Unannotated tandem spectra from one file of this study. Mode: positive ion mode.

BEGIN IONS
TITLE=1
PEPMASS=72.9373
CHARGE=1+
72.9369 100
55.9346 65
44.0504 37
45.0528 21
45.0338 20
45.0161 15
43.0171 6
56.1475 3
END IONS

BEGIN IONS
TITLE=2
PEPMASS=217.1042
156.8662 100
217.1064 55
184.9498 51
171.9128 46
171.0795 38
55.9350 36
154.9628 35
81.0699 34
140.8723 25
90.9746 22
199.0352 18
154.9434 17
167.8543 12
107.0759 8
171.9705 2
END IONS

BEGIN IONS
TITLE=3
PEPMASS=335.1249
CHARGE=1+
335.1240 100
198.9249 39
141.0685 39
135.0663 39
180.8852 32
253.1432 26
222.9291 26
91.0557 23
279.0650 14
271.0493 12
287.1089 10
306.0287 9
229.2287 9
169.0967 8
257.2210 6
316.0833 5
333.2698 5
316.0300 3
198.9668 2
141.1079 2
END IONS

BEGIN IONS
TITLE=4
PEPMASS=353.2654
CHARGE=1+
83.0825 100
270.2829 84
69.0687 74
353.2613 70
139.0123 64
93.0291 58
89.0607 56
73.0375 52
131.0701 52
90.9739 45
283.1636 35
80.9487 33
90.0892 28
189.0140 17
307.1821 15
230.9165 10
177.1565 6
308.2669 2
148.9333 2
139.0573 2
END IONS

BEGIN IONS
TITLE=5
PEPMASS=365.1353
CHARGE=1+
365.1337 100
240.2263 13
235.0735 11
185.0395 11
307.2691 10
97.1010 9
188.1026 5
165.1266 4
133.9620 4
333.1968 4
319.7927 4
309.1296 3
253.0072 2
252.9090 2
325.1434 1
END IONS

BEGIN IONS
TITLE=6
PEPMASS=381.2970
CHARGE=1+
381.2951 100
46.0661 28
195.1029 24
295.8979 21
45.0342 17
64.9750 16
101.0571 13
278.9548 13
207.0918 12
365.2161 7
219.0976 7
314.1951 7
350.1430 7
250.0191 7
107.0403 6
273.8657 5
238.9606 4
244.9369 4
302.8555 4
337.1345 3
147.9124 3
73.0374 1
END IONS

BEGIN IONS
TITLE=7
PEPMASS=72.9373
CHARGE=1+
55.9344 100
45.0340 85
72.9370 82
44.0494 23
41.0381 21
56.0515 16
44.9968 14
42.0338 7
41.6942 5
41.9178 3
45.0707 2
END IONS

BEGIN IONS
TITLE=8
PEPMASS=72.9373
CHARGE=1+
44.0493 100
72.9368 86
55.9349 62
43.0177 55
41.0392 55
45.0339 51
56.0492 12
42.0328 7
57.0577 4
69.9386 3
45.1970 3
43.0398 3
42.1050 3
45.0572 2
55.9625 1
46.6173 1
42.3106 1
44.6466 1
END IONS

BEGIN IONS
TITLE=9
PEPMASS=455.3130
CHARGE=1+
455.3104 100
315.1586 11
278.9433 8
295.1435 7
90.9773 5
347.7669 4
334.8276 3
409.7889 3
75.0450 3
363.7915 3
291.1191 3
395.7946 2
318.9778 1
381.7991 1
END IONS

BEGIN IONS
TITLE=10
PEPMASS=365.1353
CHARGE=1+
365.1342 100
126.0512 15
64.9775 13
307.2739 13
295.2694 11
185.0420 8
178.1216 8
333.1298 7
163.0737 6
262.2087 5
332.9435 4
243.1021 4
178.1501 1
126.1004 1
END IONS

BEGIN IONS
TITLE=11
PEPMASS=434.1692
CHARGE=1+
237.0778 100
163.0604 12
238.0800 11
90.9763 8
71.0846 6
281.0451 4
133.0474 4
64.9783 3
378.1831 2
283.2587 2
404.1934 2
402.8596 2
46.0645 2
108.0426 2
74.0953 2
END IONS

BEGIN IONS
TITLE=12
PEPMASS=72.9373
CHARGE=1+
55.9345 100
72.9372 89
45.0332 75
56.0495 19
69.9362 16
58.0603 13
44.0499 10
45.2462 4
43.4881 3
45.0995 2
END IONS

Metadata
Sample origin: Homo sapiens
Mass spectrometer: 6545 Q-TOF LC/MS
Data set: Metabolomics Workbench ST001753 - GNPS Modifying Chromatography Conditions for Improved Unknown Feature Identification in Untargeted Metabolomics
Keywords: GNPS
